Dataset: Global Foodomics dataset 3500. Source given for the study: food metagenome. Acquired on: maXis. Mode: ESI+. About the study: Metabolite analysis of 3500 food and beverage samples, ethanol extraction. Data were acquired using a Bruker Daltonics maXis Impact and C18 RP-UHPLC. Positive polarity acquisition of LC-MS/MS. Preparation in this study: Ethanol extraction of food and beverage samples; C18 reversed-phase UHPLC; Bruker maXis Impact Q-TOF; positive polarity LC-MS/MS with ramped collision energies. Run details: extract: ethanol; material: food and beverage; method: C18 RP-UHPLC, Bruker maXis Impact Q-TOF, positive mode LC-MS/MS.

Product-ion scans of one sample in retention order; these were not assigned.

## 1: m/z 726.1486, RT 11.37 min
140.0730  4
365.0970  5
505.3346  5
723.5915  4
726.1453  100

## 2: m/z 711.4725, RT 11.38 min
203.0506  6
447.2932  4
708.4520  4
709.5506  4
709.5952  3
711.4709  100

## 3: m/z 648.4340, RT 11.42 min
365.1024  4
389.2373  2
409.2576  2
438.2894  4
467.3032  2
505.3325  3
525.3425  2
563.3609  2
621.4125  2
648.4340  100

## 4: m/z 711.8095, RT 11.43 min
117.0906  2
365.1046  2
388.2439  3
417.7576  3
505.3364  2
697.1409  2
708.4807  3
711.8079  100

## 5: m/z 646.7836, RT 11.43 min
215.1436  58
365.1048  100
389.2477  59
409.2617  66
467.2995  70
505.3343  78
643.4333  82
643.7610  90
644.0985  100
644.4376  70

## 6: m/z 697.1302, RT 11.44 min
190.8966  13
365.1072  16
695.4542  6
695.5699  8
697.1310  100

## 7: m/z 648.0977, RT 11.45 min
351.2207  4
365.1013  5
389.2464  4
409.2675  3
438.2795  2
438.7841  2
447.2872  3
467.3003  2
645.6653  2
648.1002  100

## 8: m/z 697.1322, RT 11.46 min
117.0903  2
190.8991  5
365.1040  8
366.0938  3
366.2309  3
447.2824  3
695.5766  5
697.1340  100

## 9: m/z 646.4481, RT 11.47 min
365.1026  63
409.2614  64
447.2878  35
496.3237  33
563.3751  43
621.4182  41
643.4340  100
643.7713  70
644.1099  52
644.4246  31

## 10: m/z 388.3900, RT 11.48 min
91.0551  35
296.3261  66
297.3311  9
324.3300  13
325.3261  21
388.3926  100

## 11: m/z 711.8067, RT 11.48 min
190.9005  3
667.9412  4
711.8053  100

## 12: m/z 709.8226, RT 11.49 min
190.9004  44
203.0441  24
365.0981  48
706.7917  77
707.1375  100
707.4716  77
707.8002  50

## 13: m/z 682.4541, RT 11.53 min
190.9008  7
679.4420  9
682.4559  100

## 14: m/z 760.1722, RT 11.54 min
365.1002  15
757.0112  9
760.1680  100

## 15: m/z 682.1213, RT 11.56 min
447.2939  4
678.6810  4
678.9453  4
679.1974  4
679.4484  4
679.5516  6
682.1225  100

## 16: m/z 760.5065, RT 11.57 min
365.1019  8
432.2637  4
760.5040  100

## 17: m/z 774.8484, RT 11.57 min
696.7960  6
774.8454  100

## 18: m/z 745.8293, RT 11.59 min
742.5182  11
745.8285  100

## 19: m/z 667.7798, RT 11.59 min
311.2933  9
365.1037  7
624.1662  4
664.4249  4
667.7823  100

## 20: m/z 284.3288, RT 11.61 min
115.9651  6
192.8715  4
210.8827  10
220.8609  4
228.8917  12
230.8814  6
233.8982  10
238.8771  4
251.9036  4
284.3281  100

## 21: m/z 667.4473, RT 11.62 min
117.0903  6
331.2086  4
365.1038  4
438.2864  4
447.2858  3
651.4194  6
664.4274  6
665.5515  5
667.4462  100

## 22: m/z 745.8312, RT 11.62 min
410.2465  3
742.5162  6
743.0110  4
745.8295  100

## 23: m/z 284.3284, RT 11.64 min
115.9609  8
116.9724  8
133.9747  4
210.8844  9
212.8792  6
228.8914  10
230.8836  7
233.8967  8
238.8763  7
284.3279  100

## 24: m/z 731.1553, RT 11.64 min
365.1040  8
728.4995  5
731.1531  100

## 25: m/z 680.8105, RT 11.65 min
459.2808  32
677.4476  100
677.7782  95
678.1188  70
678.4532  41

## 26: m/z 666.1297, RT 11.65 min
87.0437  45
157.1037  65
365.1018  62
447.2856  68
563.3718  55
621.4056  81
651.7535  60
663.4544  68
664.1754  100
664.4376  86

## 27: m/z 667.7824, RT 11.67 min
283.2616  2
331.2009  1
365.1017  2
389.2454  2
467.2968  2
496.3258  1
505.3338  2
563.3801  1
665.5290  2
667.7808  100

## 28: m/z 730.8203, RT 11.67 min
216.9160  3
447.2925  4
682.1199  5
727.4572  5
728.4883  3
730.8223  100

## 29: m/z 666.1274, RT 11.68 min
117.0912  39
186.1209  39
365.0981  47
409.2646  55
447.2882  42
467.3041  71
621.4075  44
662.7756  49
663.1105  59
663.4470  100

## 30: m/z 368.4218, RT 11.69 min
60.0840  1
324.3235  15
325.3281  4
368.4214  100

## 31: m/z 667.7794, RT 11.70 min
283.2590  2
380.2377  2
409.2593  2
467.3056  2
467.8084  2
496.3288  2
505.3252  2
554.8729  2
665.5062  2
667.7815  100

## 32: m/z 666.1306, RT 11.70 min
90.9777  45
135.0053  36
365.1003  37
380.2448  37
409.2631  65
651.7603  42
663.1063  47
663.4487  100
663.7759  54
664.4384  46

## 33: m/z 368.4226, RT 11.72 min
60.0833  1
135.0047  1
324.3239  19
325.3268  4
368.4218  100

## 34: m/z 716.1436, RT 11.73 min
365.1036  4
667.7830  5
716.1437  100

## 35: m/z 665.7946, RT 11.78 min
380.2426  34
389.2473  47
447.2890  33
495.2692  57
551.3215  66
607.3936  35
621.4213  33
662.7760  60
663.1083  100
663.4470  46

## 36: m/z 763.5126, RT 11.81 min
101.0713  100
102.0716  7
365.1038  6
760.5035  6

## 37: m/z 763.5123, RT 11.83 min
101.0707  100
102.0732  5
190.9009  6
365.1025  9
760.5087  5

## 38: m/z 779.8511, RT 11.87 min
365.1072  6
779.8522  100

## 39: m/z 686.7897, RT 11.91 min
99.0826  4
475.2793  4
671.7819  4
683.1311  4
683.4324  7
686.7909  100

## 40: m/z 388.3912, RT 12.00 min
91.0541  32
296.3271  66
297.3335  13
324.3222  11
325.3269  9
388.3889  100

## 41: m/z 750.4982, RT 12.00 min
559.5141  4
748.5204  10
750.5040  100

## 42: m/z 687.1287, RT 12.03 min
389.2490  3
409.2708  3
447.2914  2
467.3059  2
505.3316  2
554.8660  2
679.4475  2
684.9389  2
685.4297  10
687.1296  100

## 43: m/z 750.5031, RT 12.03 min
365.1021  5
562.3690  4
748.5289  9
750.5017  100

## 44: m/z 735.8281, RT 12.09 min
117.0882  4
135.0024  4
226.9493  4
687.8024  4
735.8259  100

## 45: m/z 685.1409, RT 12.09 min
380.2454  42
438.2829  57
505.3322  43
621.4183  55
681.5521  48
682.1214  68
682.4636  100
682.5581  62
683.3647  37
683.4211  50

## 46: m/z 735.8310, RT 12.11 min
270.9723  5
365.1061  8
733.4764  8
733.5618  5
735.8282  100

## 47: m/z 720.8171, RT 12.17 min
365.1037  7
720.8187  100

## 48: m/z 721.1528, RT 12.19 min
373.2359  6
438.2843  5
685.4273  5
718.5499  5
719.5062  6
721.1528  100

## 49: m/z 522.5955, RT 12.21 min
90.9776  5
365.1082  4
522.5900  100

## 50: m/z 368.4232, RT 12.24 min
60.0837  1
324.3241  18
325.3285  5
368.4224  100

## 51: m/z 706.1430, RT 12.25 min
690.4758  4
702.8079  5
704.5000  18
706.1395  100

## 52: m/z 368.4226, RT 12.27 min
60.0845  1
135.0030  1
324.3238  18
325.3258  2
368.4220  100

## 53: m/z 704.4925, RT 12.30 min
117.0932  30
158.9651  28
365.0988  59
409.2632  45
438.2864  30
467.2858  28
701.4675  60
701.8047  33
702.1411  54
704.4965  100

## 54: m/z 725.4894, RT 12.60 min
685.4211  6
722.4668  6
723.5724  6
725.4902  100

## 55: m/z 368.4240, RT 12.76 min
85.1040  1
324.3240  19
325.3281  3
368.4234  100

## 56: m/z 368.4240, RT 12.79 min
324.3261  24
325.3274  6
368.4244  100
